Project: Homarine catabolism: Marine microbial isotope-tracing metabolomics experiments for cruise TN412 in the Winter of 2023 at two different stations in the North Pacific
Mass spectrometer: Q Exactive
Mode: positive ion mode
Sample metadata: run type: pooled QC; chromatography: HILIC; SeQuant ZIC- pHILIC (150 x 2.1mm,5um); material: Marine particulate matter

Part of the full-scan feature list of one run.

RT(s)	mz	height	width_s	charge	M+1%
675	364.552	1.2e5	15	-	-
675	714.565	1.1e5	14	1	61
675	312.547	1.1e5	21	-	-
675	473.554	9.9e4	16	-	-
675	310.550	9.0e4	17	-	-
675	470.559	8.3e4	11	-	-
675	551.561	8.0e4	14	-	-
675	579.561	6.0e4	16	-	-
675	523.562	4.3e4	12	-	-
675	422.548	4.1e4	18	-	-
675	550.562	3.6e4	24	-	-
675	112.421	2.8e4	27	-	-
675	286.044	2.6e4	8	-	-
676	195.069	1.3e5	12	-	-
676	311.549	1.2e5	12	-	-
676	337.051	9.8e4	17	-	-
676	253.141	6.3e4	12	-	-
676	740.567	5.9e4	15	-	-
676	164.960	2.9e4	28	-	-
676	418.554	2.0e5	21	-	-
676	603.067	1.9e5	23	-	-
676	604.065	1.5e5	17	-	-
676	870.080	1.1e5	20	-	-
676	554.557	7.2e4	21	-	-
676	610.057	6.7e4	19	-	-
676	191.074	6.5e4	12	-	-
676	104.107	5.5e4	15	-	-
676	527.556	5.3e4	11	-	-
676	363.554	5.1e4	19	-	-
676	175.108	4.4e4	15	-	-
676	873.574	4.4e4	12	-	-
676	577.564	3.7e4	19	-	-
676	875.571	3.4e4	9	-	-
676	528.554	3.4e4	11	-	-
676	659.063	3.1e4	11	-	-
676	725.049	2.9e4	8	-	-
677	339.049	2.3e5	22	-	-
677	445.055	2.2e5	22	-	-
677	389.057	1.9e5	24	-	-
677	549.065	1.5e5	21	-	-
677	365.550	1.4e5	17	-	-
677	71.038	1.3e5	20	-	-
677	720.056	1.2e5	24	-	-
677	877.070	1.1e5	19	-	-
677	88.064	8.4e4	21	-	-
677	449.049	8.3e4	12	-	-
677	474.553	7.8e4	7	1	48
677	525.559	7.7e4	20	-	-
677	367.548	7.0e4	19	-	-
677	739.569	6.9e4	12	-	-
677	711.569	6.2e4	23	-	-
677	230.047	5.2e4	16	-	-
677	741.566	4.8e4	23	-	-
677	73.035	4.7e4	15	-	-
677	794.569	4.0e4	10	-	-
677	234.041	3.9e4	10	-	-
677	581.558	3.4e4	18	-	-
677	823.066	3.3e4	10	-	-
677	817.075	3.2e4	8	-	-
677	661.062	3.1e4	8	-	-
677	685.568	3.0e4	8	-	-
677	717.561	2.7e4	22	-	-
677	194.071	2.4e4	9	-	-
678	872.077	2.2e5	20	-	-
678	94.046	1.7e5	294	-	-
678	397.045	8.4e4	20	-	-
678	421.549	7.4e4	15	-	-
678	872.576	4.3e4	23	-	-
678	183.035	3.8e4	37	-	-
678	507.046	3.1e4	20	-	-
679	113.110	1.0e5	9	-	-
679	313.546	7.6e4	19	-	-
679	738.569	5.7e4	18	-	-
679	390.055	5.0e4	10	-	-
679	821.071	4.4e4	29	-	-
679	343.042	2.9e4	6	-	-
680	95.044	2.8e4	19	-	-
681	81.045	7.4e4	47	-	-
681	140.107	3.0e4	69	-	-
681	174.113	2.4e4	7	-	-
682	170.994	4.0e4	36	-	-
683	347.145	1.4e5	12	1	18
683	113.110	1.1e5	217	-	-
683	198.011	7.1e4	19	-	-
683	198.005	3.9e4	11	-	-
684	180.105	7.7e4	8	-	-
684	115.958	5.6e4	8	-	-
684	184.112	3.9e4	7	-	-
685	194.010	1.4e5	33	-	-
685	152.983	1.3e5	39	-	-
685	156.984	1.2e5	43	-	-
685	196.007	1.1e5	43	-	-
685	154.980	1.0e5	15	-	-
685	161.092	8.3e4	11	-	-
685	182.067	7.3e4	7	-	-
685	60.058	6.3e4	16	-	-
685	250.129	5.6e4	8	-	-
685	158.981	4.1e4	35	-	-
685	97.017	4.1e4	7	-	-
685	270.148	4.1e4	5	-	-
685	156.978	3.2e4	34	-	-
685	209.987	2.8e4	16	-	-
685	112.051	2.5e4	8	-	-
686	98.072	2.0e5	92	-	-
686	294.885	7.2e4	3	-	-
686	102.055	6.3e4	9	-	-
686	275.135	6.1e4	8	-	-
686	179.102	4.6e4	9	-	-
686	720.020	4.5e4	47	-	-
686	161.063	3.6e4	8	-	-
686	170.129	3.1e4	11	-	-
686	244.118	2.9e4	20	-	-
686	234.098	2.9e4	7	-	-
686	166.098	2.7e4	7	-	-
687	141.007	1.9e5	11	-	-
687	143.004	7.9e4	14	-	-
687	200.962	7.1e4	5	-	-
687	198.965	6.8e4	5	-	-
687	130.086	5.7e4	9	-	-
687	192.087	4.9e4	8	-	-
687	157.939	4.2e4	5	-	-
687	82.946	4.1e4	14	-	-
687	134.100	4.1e4	7	-	-
687	158.081	3.9e4	15	-	-
687	215.897	3.5e4	4	-	-
687	203.044	3.4e4	4	-	-
687	191.103	3.0e4	7	-	-
687	294.155	2.9e4	8	-	-
687	96.922	2.8e4	7	-	-
687	157.097	2.8e4	65	-	-
687	161.014	2.8e4	11	-	-
687	257.267	2.7e4	8	-	-
687	181.122	2.5e4	6	-	-
688	80.949	1.2e5	8	-	-
688	184.030	1.2e5	13	-	-
688	200.994	5.2e4	6	-	-
688	240.023	4.9e4	7	-	-
688	210.076	4.9e4	8	-	-
688	159.017	4.3e4	23	-	-
688	241.019	2.8e4	15	-	-
689	182.033	2.2e5	18	-	-
689	143.049	7.1e4	6	-	-
689	198.997	7.0e4	8	-	-
689	73.066	5.5e4	20	-	-
689	139.973	4.8e4	9	-	-
689	238.989	3.3e4	9	-	-
689	193.134	3.2e4	76	-	-
689	180.073	2.9e4	11	-	-
689	138.939	2.5e4	7	-	-
690	197.009	8.9e4	77	-	-
690	186.944	6.7e4	9	-	-
690	239.022	5.6e4	14	-	-
690	183.161	4.6e4	25	-	-
690	144.928	4.5e4	10	-	-
690	145.134	4.2e4	20	-	-
690	246.110	2.9e4	11	-	-
690	214.975	2.8e4	10	-	-
690	256.166	2.8e4	15	-	-
690	231.983	2.7e4	11	-	-
690	142.123	2.6e4	4	-	-
690	99.045	2.6e4	12	-	-
691	275.091	9.2e4	42	-	-
691	237.987	6.1e4	10	-	-
691	217.155	3.8e4	10	-	-
691	180.999	3.2e4	6	-	-
691	318.112	3.1e4	26	-	-
691	221.024	2.7e4	13	-	-
691	292.023	2.6e4	8	-	-
691	310.045	2.5e4	13	-	-
691	90.055	1.2e5	4	-	-
691	353.936	7.2e4	59	-	-
691	89.108	3.5e4	11	-	-
691	162.929	2.6e4	8	-	-
692	60.065	1.7e5	285	-	-
692	64.017	6.0e4	28	-	-
692	84.064	4.0e4	30	-	-
692	239.985	2.7e4	10	-	-
692	226.108	2.7e4	18	-	-
693	223.987	2.6e4	12	-	-
693	149.060	2.5e4	11	-	-
694	122.007	2.2e5	9	-	-
694	128.954	1.0e5	12	-	-
694	120.973	1.0e5	10	-	-
694	95.050	7.4e4	65	-	-
695	81.045	7.2e4	51	-	-
695	156.991	2.9e4	45	-	-
695	219.989	2.5e4	10	-	-
695	108.081	2.4e4	26	-	-
696	127.073	5.2e4	20	-	-
696	324.077	4.6e4	53	-	-
696	355.935	4.3e4	13	-	-
696	88.051	3.4e4	6	-	-
696	313.997	3.4e4	16	-	-
696	67.042	2.6e4	66	-	-
696	137.082	2.5e4	20	-	-
696	192.009	2.5e4	14	-	-
697	115.123	6.3e4	32	-	-
697	180.045	4.1e4	16	-	-
697	202.108	3.8e4	9	-	-
697	216.123	2.9e4	9	-	-
697	114.067	2.7e4	11	-	-
697	242.116	2.5e4	9	-	-
698	194.078	1.1e5	9	-	-
698	60.058	5.0e4	8	-	-
698	133.074	4.0e4	11	-	-
698	252.068	3.1e4	10	-	-
698	163.033	2.9e4	33	-	-
698	93.066	2.8e4	11	-	-
699	86.061	2.0e5	67	-	-
699	91.055	1.1e5	7	-	-
699	354.051	9.9e4	61	-	-
699	280.092	8.9e4	10	-	-
699	95.061	8.7e4	129	-	-
699	91.052	6.1e4	7	-	-
699	294.952	6.1e4	33	-	-
699	132.066	4.9e4	13	-	-
699	230.096	4.0e4	10	-	-
699	313.176	3.4e4	14	-	-
699	321.106	3.4e4	11	-	-
699	94.063	2.9e4	11	-	-
700	165.067	1.1e5	217	-	-
700	340.036	7.1e4	9	-	-
700	259.951	6.0e4	16	-	-
700	220.118	4.0e4	12	-	-
700	126.092	4.0e4	26	-	-
700	317.941	3.0e4	17	-	-
700	142.123	2.7e4	25	-	-
700	310.926	2.4e4	20	-	-
701	272.970	1.9e5	76	-	-
701	336.088	3.0e4	8	-	-
702	203.053	9.3e4	12	-	-
702	218.139	6.8e4	12	-	-
702	159.077	5.3e4	10	-	-
702	95.044	3.0e4	8	-	-
703	105.074	8.2e4	64	-	-
703	129.066	6.9e4	13	-	-
703	261.121	5.9e4	17	-	-
703	148.043	5.4e4	9	-	-
703	157.074	3.8e4	13	-	-
703	93.045	3.1e4	22	-	-
704	278.995	1.5e5	12	1	25
704	300.977	5.6e4	15	-	-
704	277.961	3.2e4	15	-	-
704	318.975	2.9e4	17	-	-
705	162.076	7.4e4	10	-	-
705	134.081	3.9e4	13	-	-
705	97.077	2.6e4	32	-	-
706	60.058	4.5e4	11	-	-
706	189.018	3.2e4	15	-	-
706	198.124	3.1e4	14	-	-
707	332.076	5.0e4	16	-	-
707	258.917	2.6e4	24	-	-
708	230.045	6.0e4	12	-	-
708	259.009	5.3e4	31	-	-
708	169.986	4.7e4	11	-	-
708	198.950	3.1e4	30	-	-
708	132.043	2.6e4	11	-	-
709	148.004	4.6e4	12	-	-
709	233.036	3.0e4	11	-	-
710	152.029	6.4e4	11	-	-
710	225.207	5.9e4	224	-	-
710	174.011	4.9e4	12	-	-
710	193.043	3.8e4	14	-	-
710	229.011	2.5e4	10	-	-
710	250.111	4.4e4	9	-	-
710	357.099	3.7e4	51	-	-
710	166.098	2.8e4	43	-	-
710	179.997	2.6e4	11	-	-
712	234.070	8.5e4	12	-	-
712	94.066	5.9e4	66	-	-
712	199.042	4.7e4	37	-	-
712	112.087	3.7e4	87	-	-
712	213.052	3.0e4	10	-	-
712	188.092	2.7e4	10	-	-
713	297.049	5.8e4	60	-	-
713	77.039	2.9e4	15	-	-
713	142.055	2.6e4	33	-	-
714	343.296	3.0e4	25	-	-
714	104.107	2.0e5	9	-	-
714	363.140	3.7e4	8	-	-
714	266.007	2.6e4	5	-	-
715	100.113	1.2e5	62	-	-
715	354.099	6.2e4	78	-	-
715	180.052	5.7e4	14	-	-
715	60.058	5.5e4	5	-	-
715	140.004	5.2e4	20	-	-
716	106.087	8.6e4	37	-	-
716	96.081	6.7e4	75	-	-
716	140.047	5.2e4	12	-	-
716	226.180	4.0e4	13	-	-
716	103.087	3.1e4	107	-	-
716	340.083	3.1e4	63	-	-
716	108.081	2.7e4	6	-	-
716	139.027	2.6e4	8	-	-
716	151.097	2.6e4	45	-	-
717	251.985	6.5e4	56	-	-
717	89.108	4.1e4	45	-	-
717	392.288	3.3e4	40	-	-
717	192.069	3.2e4	8	-	-
718	169.122	3.0e4	16	-	-
718	154.948	2.7e4	12	-	-
719	338.056	2.5e4	25	-	-
720	62.982	5.2e4	18	-	-
720	202.108	3.4e4	15	-	-
720	128.082	2.9e4	7	-	-
721	60.058	4.7e4	8	-	-
721	112.421	3.2e4	16	-	-
722	169.059	8.2e4	11	-	-
722	154.087	3.9e4	10	-	-
722	109.102	2.9e4	75	-	-
722	310.045	2.4e4	14	-	-
722	100.040	2.4e4	26	-	-
723	332.083	2.1e5	11	1	23
723	250.051	1.9e5	15	-	-
723	135.067	1.6e5	13	-	-
723	146.093	1.4e5	11	-	-
723	313.051	1.3e5	10	-	-
723	132.102	1.3e5	10	-	-
723	331.049	1.3e5	11	1	26
723	204.123	1.2e5	11	-	-
723	314.145	1.2e5	10	-	-
723	101.071	8.0e4	14	-	-
723	150.087	6.1e4	11	-	-
723	300.099	5.6e4	9	-	-
723	241.155	5.2e4	82	-	-
723	161.092	4.7e4	9	-	-
723	478.053	3.7e4	13	-	-
723	102.055	3.6e4	15	-	-
723	329.025	3.3e4	10	-	-
723	144.066	3.1e4	6	-	-
723	109.029	2.7e4	10	-	-
723	134.057	2.4e4	14	-	-
724	153.090	2.1e5	12	-	-
724	152.093	1.9e5	12	-	-
724	91.055	1.2e5	28	-	-
724	295.144	5.8e4	10	-	-
724	151.090	4.8e4	11	-	-
724	88.058	4.5e4	12	-	-
724	134.064	4.3e4	12	-	-
724	181.123	3.1e4	7	-	-
724	150.080	3.0e4	9	-	-
724	204.087	2.9e4	16	-	-
724	135.061	2.8e4	9	-	-
724	347.025	2.6e4	10	-	-
724	170.129	2.5e4	48	-	-
725	131.047	1.8e5	11	1	17
725	269.087	9.2e4	10	-	-
725	89.055	4.9e4	12	-	-
725	209.039	3.7e4	9	-	-
725	399.109	3.1e4	58	-	-
725	124.038	2.9e4	79	-	-
726	85.029	9.2e4	13	-	-
726	145.050	7.1e4	14	-	-
726	171.077	7.0e4	10	-	-
726	151.084	4.5e4	9	-	-
726	353.031	4.4e4	17	-	-
726	149.081	3.5e4	10	-	-
726	191.041	2.6e4	7	-	-
727	269.035	1.7e5	217	-	-
727	136.064	1.3e5	10	-	-
727	216.123	6.7e4	12	-	-
727	210.073	5.8e4	12	-	-
727	85.042	5.1e4	10	-	-
727	149.083	4.6e4	12	-	-
727	152.087	3.6e4	11	-	-
727	163.060	3.2e4	17	-	-
727	348.060	2.7e4	13	-	-
727	112.051	2.5e4	29	-	-
728	240.143	5.8e4	52	-	-
728	117.066	4.0e4	78	-	-
728	180.087	3.3e4	24	-	-
728	234.134	2.7e4	39	-	-
729	98.072	2.1e5	29	-	-
729	245.099	1.0e5	11	2	32
729	117.103	2.5e4	119	-	-
730	106.087	7.1e4	184	-	-
730	60.058	6.4e4	14	-	-
730	130.159	4.4e4	12	-	-
730	383.400	4.2e4	25	-	-
730	383.218	3.0e4	53	-	-
730	312.041	1.8e5	71	-	-
730	381.080	1.4e5	11	-	-
730	341.104	8.4e4	103	-	-
730	97.029	6.4e4	16	-	-
730	127.039	4.9e4	15	-	-
730	576.193	3.6e4	11	-	-
730	139.027	2.7e4	6	-	-
730	136.946	2.6e4	33	-	-
731	98.097	7.2e4	59	-	-
731	361.154	5.3e4	10	-	-
731	304.248	3.1e4	31	-	-
731	396.037	2.9e4	60	-	-
731	125.108	2.8e4	44	-	-
731	130.087	2.7e4	9	-	-
731	108.081	2.5e4	12	-	-
731	134.081	2.4e4	14	-	-
732	184.083	4.0e4	7	-	-
732	122.097	2.4e4	128	-	-
733	284.197	3.7e4	56	-	-
733	137.981	2.7e4	39	-	-
